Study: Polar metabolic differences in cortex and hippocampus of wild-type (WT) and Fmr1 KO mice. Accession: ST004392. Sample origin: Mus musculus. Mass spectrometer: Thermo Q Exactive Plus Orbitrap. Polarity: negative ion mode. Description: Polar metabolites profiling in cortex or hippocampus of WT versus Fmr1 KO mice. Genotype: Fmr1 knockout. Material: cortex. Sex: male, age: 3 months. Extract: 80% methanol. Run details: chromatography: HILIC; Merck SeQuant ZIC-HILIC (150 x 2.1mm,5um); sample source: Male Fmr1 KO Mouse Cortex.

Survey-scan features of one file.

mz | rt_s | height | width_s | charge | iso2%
876.093 | 511 | 1.6e5 | 6 | - | -
250.020 | 511 | 1.3e5 | 10 | - | -
668.057 | 511 | 1.0e5 | 10 | - | -
278.002 | 511 | 1.0e5 | 17 | - | -
279.233 | 511 | 5.5e4 | 4 | - | -
201.021 | 512 | 2.7e5 | 14 | - | -
543.042 | 512 | 2.2e5 | 8 | 1 | 27
175.047 | 512 | 1.5e5 | 8 | - | -
251.026 | 512 | 1.4e5 | 11 | - | -
806.136 | 512 | 1.4e5 | 14 | - | -
375.002 | 512 | 1.0e5 | 14 | - | -
396.006 | 512 | 7.2e4 | 16 | - | -
793.072 | 512 | 7.2e4 | 6 | - | -
365.036 | 512 | 7.2e4 | 12 | - | -
267.233 | 512 | 6.9e4 | 4 | - | -
345.064 | 512 | 6.5e4 | 8 | - | -
376.031 | 512 | 9.5e4 | 13 | - | -
503.042 | 512 | 4.8e4 | 8 | - | -
646.049 | 512 | 4.1e4 | 8 | - | -
628.059 | 512 | 2.8e4 | 11 | - | -
352.060 | 513 | 1.6e5 | 8 | - | -
437.020 | 513 | 1.5e5 | 20 | - | -
521.034 | 513 | 1.5e5 | 14 | 1 | -
434.090 | 513 | 9.0e4 | 24 | - | -
396.018 | 513 | 7.1e4 | 8 | - | -
362.050 | 513 | 7.0e4 | 12 | - | -
335.095 | 514 | 7.8e4 | 18 | - | -
376.042 | 514 | 3.0e4 | 16 | - | -
113.054 | 515 | 1.5e5 | 10 | - | -
273.000 | 515 | 1.4e5 | 13 | - | -
97.149 | 515 | 1.2e5 | 17 | - | -
80.955 | 515 | 8.6e4 | 16 | - | -
418.027 | 515 | 7.6e4 | 11 | - | -
249.009 | 515 | 6.1e4 | 4 | - | -
317.285 | 515 | 5.8e4 | 6 | - | -
220.178 | 515 | 5.6e4 | 4 | - | -
411.984 | 515 | 6.2e4 | 16 | - | -
549.062 | 515 | 5.7e4 | 11 | 1 | -
322.021 | 516 | 1.4e5 | 10 | - | -
88.011 | 516 | 1.3e5 | 10 | - | -
293.012 | 516 | 5.2e4 | 4 | - | -
681.121 | 517 | 7.7e4 | 13 | - | -
436.023 | 517 | 3.1e4 | 18 | - | -
126.030 | 518 | 2.3e5 | 32 | - | -
682.118 | 518 | 1.4e5 | 13 | 1 | 38
286.978 | 518 | 1.2e5 | 20 | - | -
556.106 | 518 | 1.2e5 | 14 | 1 | 20
226.102 | 518 | 9.8e4 | 11 | - | -
321.130 | 518 | 5.7e4 | 16 | - | -
373.022 | 518 | 5.7e4 | 8 | - | -
250.145 | 518 | 5.5e4 | 4 | - | -
341.109 | 518 | 5.1e4 | 10 | - | -
558.133 | 518 | 4.4e4 | 14 | - | -
589.092 | 518 | 4.4e4 | 10 | - | -
507.115 | 518 | 4.1e4 | 17 | - | -
431.122 | 518 | 3.8e4 | 10 | 1 | -
174.053 | 519 | 2.6e5 | 6 | - | -
124.021 | 519 | 1.8e5 | 13 | - | -
483.106 | 519 | 1.2e5 | 10 | 1 | -
548.046 | 519 | 8.5e4 | 4 | - | -
350.113 | 519 | 4.4e4 | 21 | - | -
91.021 | 521 | 1.3e5 | 8 | - | -
391.033 | 521 | 9.6e4 | 21 | - | -
306.111 | 521 | 6.7e4 | 7 | - | -
393.048 | 521 | 4.9e4 | 25 | - | -
146.050 | 522 | 2.4e5 | 6 | - | -
173.081 | 522 | 1.5e5 | 13 | - | -
273.092 | 522 | 1.1e5 | 28 | 1 | -
76.519 | 522 | 9.2e4 | 13 | - | -
145.050 | 522 | 8.0e4 | 7 | - | -
296.942 | 522 | 5.8e4 | 7 | - | -
264.109 | 522 | 5.4e4 | 18 | - | -
309.076 | 522 | 1.7e5 | 21 | - | -
306.100 | 522 | 8.3e4 | 20 | - | -
293.043 | 523 | 1.9e5 | 10 | - | -
199.169 | 523 | 1.5e5 | 10 | - | -
95.960 | 523 | 1.3e5 | 16 | - | -
87.044 | 523 | 1.2e5 | 7 | - | -
260.089 | 523 | 9.2e4 | 4 | - | -
345.063 | 523 | 7.3e4 | 4 | - | -
423.030 | 523 | 6.8e4 | 21 | - | -
647.160 | 523 | 5.6e4 | 11 | - | -
372.055 | 523 | 5.1e4 | 25 | - | -
242.078 | 524 | 3.0e4 | 17 | - | -
288.066 | 525 | 3.0e5 | 23 | - | -
321.037 | 525 | 1.9e5 | 18 | - | -
123.992 | 525 | 1.8e5 | 10 | - | -
328.058 | 525 | 1.7e5 | 18 | - | -
339.063 | 525 | 1.1e5 | 8 | - | -
176.040 | 525 | 1.1e5 | 7 | - | -
301.967 | 525 | 6.0e4 | 23 | - | -
483.125 | 525 | 5.8e4 | 4 | - | -
356.975 | 525 | 4.6e4 | 4 | - | -
319.048 | 525 | 4.5e4 | 4 | - | -
295.094 | 525 | 4.3e4 | 4 | - | -
397.129 | 525 | 4.6e4 | 16 | - | -
490.094 | 525 | 3.9e4 | 14 | - | -
146.026 | 526 | 1.4e5 | 7 | - | -
98.023 | 526 | 1.1e5 | 13 | - | -
101.059 | 526 | 1.1e5 | 18 | - | -
228.098 | 526 | 8.1e4 | 20 | - | -
262.087 | 526 | 6.5e4 | 6 | - | -
254.078 | 526 | 1.7e5 | 24 | 1 | -
453.073 | 526 | 8.3e4 | 20 | - | -
357.063 | 526 | 5.8e4 | 14 | - | -
289.069 | 526 | 4.3e4 | 17 | - | -
615.158 | 526 | 3.9e4 | 16 | - | -
401.016 | 526 | 3.4e4 | 17 | - | -
306.062 | 528 | 2.3e5 | 20 | - | -
358.058 | 528 | 2.0e5 | 14 | - | -
307.114 | 528 | 1.5e5 | 11 | - | -
283.058 | 528 | 1.3e5 | 32 | - | -
306.053 | 528 | 1.0e5 | 21 | - | -
613.161 | 528 | 7.1e4 | 13 | - | -
522.131 | 528 | 6.2e4 | 14 | - | -
335.055 | 528 | 6.7e4 | 20 | 1 | -
304.061 | 528 | 3.1e4 | 24 | - | -
146.033 | 529 | 1.5e5 | 6 | - | -
614.158 | 529 | 1.5e5 | 17 | - | -
257.240 | 529 | 7.9e4 | 17 | - | -
495.102 | 529 | 7.8e4 | 14 | - | -
664.192 | 529 | 6.8e4 | 14 | - | -
356.060 | 529 | 6.4e4 | 8 | - | -
489.143 | 529 | 8.0e4 | 16 | - | -
306.131 | 529 | 4.9e4 | 16 | - | -
521.133 | 530 | 1.4e5 | 13 | - | -
294.052 | 530 | 8.7e4 | 11 | - | -
468.129 | 530 | 5.0e4 | 21 | - | -
551.037 | 531 | 3.7e4 | 23 | - | -
329.112 | 532 | 2.3e5 | 9 | - | -
114.055 | 532 | 1.7e5 | 7 | - | -
122.984 | 532 | 1.7e5 | 13 | - | -
482.121 | 532 | 1.4e5 | 14 | - | -
130.057 | 532 | 9.2e4 | 10 | - | -
330.064 | 532 | 8.8e4 | 16 | - | -
390.081 | 532 | 7.8e4 | 20 | - | -
560.079 | 532 | 7.6e4 | 4 | - | -
228.064 | 532 | 7.6e4 | 7 | - | -
295.003 | 532 | 6.7e4 | 11 | - | -
503.108 | 532 | 6.2e4 | 11 | - | -
306.250 | 532 | 5.8e4 | 8 | - | -
70.028 | 533 | 2.1e5 | 23 | - | -
113.043 | 533 | 2.0e5 | 20 | - | -
173.081 | 533 | 1.7e5 | 8 | - | -
357.107 | 533 | 1.3e5 | 14 | 1 | -
372.074 | 533 | 6.7e4 | 14 | - | -
397.115 | 533 | 5.3e4 | 11 | - | -
460.025 | 533 | 2.9e4 | 13 | - | -
343.091 | 535 | 1.3e5 | 13 | - | -
331.046 | 535 | 5.8e4 | 13 | - | -
315.081 | 535 | 1.7e5 | 16 | 1 | -
532.155 | 535 | 9.2e4 | 14 | 1 | -
572.163 | 535 | 3.6e4 | 13 | - | -
344.080 | 535 | 3.2e4 | 18 | - | -
129.091 | 536 | 1.9e5 | 81 | - | -
145.987 | 536 | 1.5e5 | 18 | - | -
166.028 | 536 | 1.4e5 | 14 | - | -
148.051 | 536 | 9.0e4 | 7 | - | -
247.093 | 536 | 7.7e4 | 8 | - | -
286.061 | 536 | 7.4e4 | 27 | - | -
371.059 | 536 | 7.1e4 | 4 | - | -
228.064 | 536 | 6.9e4 | 4 | - | -
413.081 | 536 | 6.8e4 | 16 | - | -
635.157 | 536 | 6.3e4 | 14 | - | -
387.045 | 536 | 6.0e4 | 13 | - | -
326.188 | 536 | 5.7e4 | 4 | - | -
131.047 | 537 | 1.7e5 | 10 | - | -
323.092 | 537 | 6.1e4 | 6 | - | -
612.115 | 537 | 4.9e4 | 23 | - | -
302.055 | 537 | 4.7e4 | 16 | - | -
411.078 | 538 | 3.4e4 | 16 | - | -
480.183 | 538 | 2.9e4 | 16 | - | -
183.040 | 539 | 2.5e5 | 17 | - | -
130.045 | 539 | 2.2e5 | 7 | - | -
662.149 | 539 | 2.0e5 | 16 | 1 | -
131.034 | 539 | 1.7e5 | 13 | - | -
146.063 | 539 | 1.5e5 | 7 | - | -
335.003 | 539 | 9.7e4 | 18 | - | -
404.060 | 539 | 9.0e4 | 14 | 1 | -
343.064 | 539 | 8.3e4 | 16 | - | -
315.069 | 539 | 7.8e4 | 10 | - | -
296.038 | 539 | 6.7e4 | 4 | - | -
250.093 | 539 | 6.4e4 | 14 | - | -
306.989 | 539 | 6.1e4 | 4 | - | -
386.062 | 539 | 5.7e4 | 6 | - | -
362.998 | 539 | 5.5e4 | 11 | - | -
634.153 | 540 | 1.8e5 | 15 | - | -
213.051 | 540 | 1.1e5 | 10 | - | -
336.998 | 540 | 6.4e4 | 11 | - | -
296.021 | 540 | 6.1e4 | 10 | - | -
536.096 | 541 | 9.8e4 | 21 | 1 | -
399.119 | 541 | 8.6e4 | 20 | - | -
240.118 | 542 | 1.8e5 | 17 | - | -
301.065 | 542 | 1.5e5 | 14 | - | -
334.126 | 542 | 1.4e5 | 17 | - | -
478.090 | 542 | 1.2e5 | 17 | - | -
267.072 | 542 | 8.9e4 | 14 | - | -
315.096 | 542 | 7.7e4 | 4 | - | -
354.027 | 542 | 6.3e4 | 17 | - | -
472.062 | 542 | 5.2e4 | 8 | - | -
